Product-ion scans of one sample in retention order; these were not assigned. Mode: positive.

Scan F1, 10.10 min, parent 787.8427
Abundant: 226.953
Less abundant: 107.967, 158.964, 174.955, 176.069, 200.949, 216.925, 227.961, 243.936, 294.918, 362.921, 378.915, 379.913, 448.950
Low abundance: 159.969, 242.947, 244.977, 270.946, 310.929, 310.994, 336.926, 380.941

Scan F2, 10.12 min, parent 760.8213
Abundant: 216.925, 226.951
Less abundant: 158.964, 200.952, 218.922, 352.887
Low abundance: 135.006, 159.967, 226.891, 284.902, 294.939, 354.890, 362.922, 420.881, 430.901, 489.882

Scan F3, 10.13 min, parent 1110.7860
Abundant: 226.949, 362.923, 430.903, 498.897
Less abundant: 158.967, 431.892, 566.859, 566.899
Low abundance: 216.902, 227.954, 270.980, 294.936, 362.880, 402.919, 437.162, 472.898, 498.836, 530.831, 540.881, 568.874, 634.878, 702.873

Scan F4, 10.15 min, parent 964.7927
Abundant: 216.921, 226.950, 362.923, 420.883
Less abundant: 158.966, 270.976, 294.933, 352.898, 353.899, 404.910, 430.907, 488.855
Low abundance: 200.947, 218.924, 244.971, 356.076, 362.825, 421.903, 437.182, 498.886, 540.896, 556.835

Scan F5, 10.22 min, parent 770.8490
Abundant: 226.952
Less abundant: 158.963, 362.921, 430.912
Low abundance: 228.959, 294.936

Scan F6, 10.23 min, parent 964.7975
Abundant: 226.953, 362.927, 420.876, 430.917
Less abundant: 135.003, 158.945, 158.968, 216.923, 270.977, 294.943, 336.933, 352.899, 488.861, 556.854
Low abundance: 227.955, 284.912, 336.906, 352.849, 363.910, 420.817, 421.892, 422.892

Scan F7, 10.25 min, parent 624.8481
Abundant: 216.926, 226.949, 622.032
Less abundant: 158.966, 200.952, 540.008, 623.032
Low abundance: 218.925, 286.989, 331.943, 340.354, 393.973, 413.976, 415.986, 455.978, 475.995, 477.985, 541.012, 621.928

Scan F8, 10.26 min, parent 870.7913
Abundant: 226.950
Less abundant: 158.965, 200.951, 226.908, 270.977, 362.930, 430.912
Low abundance: 132.991, 227.946, 294.942, 326.890, 336.922, 352.896, 395.054, 404.925, 420.878, 422.891, 458.883, 463.892, 464.901, 498.901, 702.865

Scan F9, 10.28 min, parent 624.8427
Abundant: 216.922, 226.952, 622.029
Less abundant: 158.965, 218.917, 540.011, 623.020
Low abundance: 135.003, 158.941, 176.064, 200.948, 294.938, 311.295, 351.965, 352.887, 393.967, 455.944, 455.990, 475.979, 477.985, 557.991, 621.908

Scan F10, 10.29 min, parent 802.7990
Abundant: 158.966, 226.951
Less abundant: 200.956, 216.926, 270.976, 294.922, 362.929, 394.882
Low abundance: 135.004, 158.935, 162.054, 176.073, 260.936, 310.903, 324.890, 326.877, 328.901, 336.918, 404.914, 412.985, 430.914, 463.199

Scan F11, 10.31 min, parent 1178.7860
Abundant: 226.950, 362.920, 498.900
Less abundant: 158.967, 430.909, 566.891, 634.876, 770.842, 770.868
Low abundance: 216.928, 226.887, 294.933, 363.927, 364.937, 433.954, 462.873, 500.889, 505.178, 702.839, 702.874, 906.815, 971.739

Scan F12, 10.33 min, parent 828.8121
Abundant: 216.923, 226.953, 352.898
Less abundant: 158.965, 218.921, 362.932, 420.882, 430.916
Low abundance: 158.922, 200.950, 227.951, 265.962, 268.941, 284.907, 294.908, 294.938, 336.929, 354.861, 354.894, 404.872, 421.899, 422.855

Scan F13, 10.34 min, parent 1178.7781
Abundant: 226.953, 430.916, 498.896, 566.888
Less abundant: 158.964, 362.933, 634.876, 702.867, 770.851
Low abundance: 158.993, 162.052, 200.956, 216.916, 227.955, 270.973, 362.868, 420.891, 431.913, 566.794, 636.846, 771.852, 838.808

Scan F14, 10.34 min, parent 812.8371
Abundant: 200.952, 226.950, 270.975
Less abundant: 134.999, 269.995, 336.932, 362.920, 430.913
Low abundance: 158.970, 184.074, 216.919, 271.997, 289.136, 342.863, 352.925, 366.245, 404.907, 408.953, 472.919, 474.948, 540.895

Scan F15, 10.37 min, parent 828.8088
Abundant: 216.923, 226.951
Less abundant: 158.966, 352.899, 362.922, 420.883
Low abundance: 135.002, 200.951, 218.906, 218.921, 270.956, 270.971, 284.924, 294.895, 294.944, 354.880, 422.879, 430.908, 488.833, 490.879, 491.927

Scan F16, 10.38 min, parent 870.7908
Abundant: 226.949
Less abundant: 158.968, 200.953, 270.973, 336.930, 362.916, 430.904
Low abundance: 216.919, 226.901, 227.949, 243.939, 260.954, 294.925, 298.008, 326.879, 352.878, 362.860, 460.863, 498.888

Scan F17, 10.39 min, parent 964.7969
Abundant: 216.919, 226.951
Less abundant: 158.965, 200.959, 336.930, 352.893, 362.926, 420.886, 422.887, 430.909
Low abundance: 135.005, 218.923, 270.966, 352.933, 352.995, 354.896, 404.911, 422.861, 474.925, 488.874, 498.891, 556.859

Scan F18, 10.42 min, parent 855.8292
Abundant: 226.950
Less abundant: 134.999, 158.969, 176.063, 200.948, 216.924, 243.945, 270.982, 311.013, 322.986, 324.900, 362.925, 430.914
Low abundance: 158.952, 227.954, 244.980, 294.940, 310.933, 378.905, 379.904, 446.909, 447.915

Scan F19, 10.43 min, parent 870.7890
Abundant: 226.952
Less abundant: 158.968, 200.951, 270.973, 362.921, 430.910
Low abundance: 158.942, 190.928, 216.928, 227.950, 243.940, 256.957, 258.968, 294.918, 294.945, 324.866, 325.000, 336.926, 354.891, 362.878, 394.879, 437.175

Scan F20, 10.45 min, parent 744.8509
Abundant: 200.952
Less abundant: 135.003, 158.969, 226.955, 270.977, 336.923
Low abundance: 134.978, 226.924, 243.937, 246.982, 268.948, 269.995, 338.967, 352.888, 357.188, 362.923, 404.866

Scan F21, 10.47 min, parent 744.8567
Abundant: 200.953, 226.953, 270.977
Less abundant: 135.004, 158.963, 336.928
Low abundance: 134.978, 136.004, 218.915, 268.933, 338.934, 402.962, 404.910

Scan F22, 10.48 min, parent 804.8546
Abundant: 226.951
Less abundant: 158.966, 200.952, 362.932
Low abundance: 134.988, 226.898, 227.958, 268.929, 270.978, 294.928, 301.206, 326.907, 336.934, 430.918

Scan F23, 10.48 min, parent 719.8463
Abundant: 226.954
Less abundant: 135.003, 158.964, 243.941, 312.044
Low abundance: 107.969, 174.936, 176.058, 200.932, 200.956, 218.915, 227.947, 244.972, 270.977, 315.010, 336.915, 352.901, 378.923, 390.925, 447.899

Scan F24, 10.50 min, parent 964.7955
Abundant: 226.954, 420.880
Less abundant: 158.964, 200.958, 216.919, 352.892, 362.901, 362.931, 430.916, 488.871
Low abundance: 243.949, 270.974, 284.920, 294.943, 336.925, 354.893, 406.959, 422.883, 489.869, 498.880, 556.859, 624.860

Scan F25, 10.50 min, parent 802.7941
Abundant: 226.951
Less abundant: 158.967, 200.953, 270.992, 362.923
Low abundance: 135.006, 216.924, 218.920, 270.972, 294.946, 336.928, 422.891, 430.916

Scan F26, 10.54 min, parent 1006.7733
Abundant: 226.949, 362.925, 430.912
Less abundant: 158.964, 200.948, 270.977, 336.921, 474.943, 498.877, 498.910, 608.874
Low abundance: 216.924, 227.951, 294.922, 404.915, 421.232, 431.928, 460.886, 464.910, 499.899, 566.901, 598.850

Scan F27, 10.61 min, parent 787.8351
Abundant: 226.948
Less abundant: 158.967, 176.062, 200.947, 243.936, 362.925, 379.925
Low abundance: 177.065, 238.911, 244.973, 270.972, 284.914, 287.997, 311.998, 312.029, 312.951, 336.929, 378.912, 379.887, 380.940, 430.908, 448.941

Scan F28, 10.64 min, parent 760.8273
Abundant: 216.926, 226.951
Less abundant: 158.963, 200.954, 218.921, 226.912, 294.942
Low abundance: 162.056, 184.075, 216.895, 227.960, 228.966, 270.979, 352.901, 353.912, 362.924, 420.870, 430.908

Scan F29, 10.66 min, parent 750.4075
Abundant: 709.381, 710.381, 711.379
Less abundant: 226.954, 712.381
Low abundance: 158.966, 270.977, 693.357, 709.229, 710.289

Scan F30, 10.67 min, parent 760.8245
Abundant: 216.923, 226.952
Less abundant: 158.967, 200.955, 218.922, 352.897, 362.926, 420.884
Low abundance: 135.000, 184.071, 270.976, 294.939, 336.928, 354.892, 422.879

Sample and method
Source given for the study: animalia
MS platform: maXis
Preparation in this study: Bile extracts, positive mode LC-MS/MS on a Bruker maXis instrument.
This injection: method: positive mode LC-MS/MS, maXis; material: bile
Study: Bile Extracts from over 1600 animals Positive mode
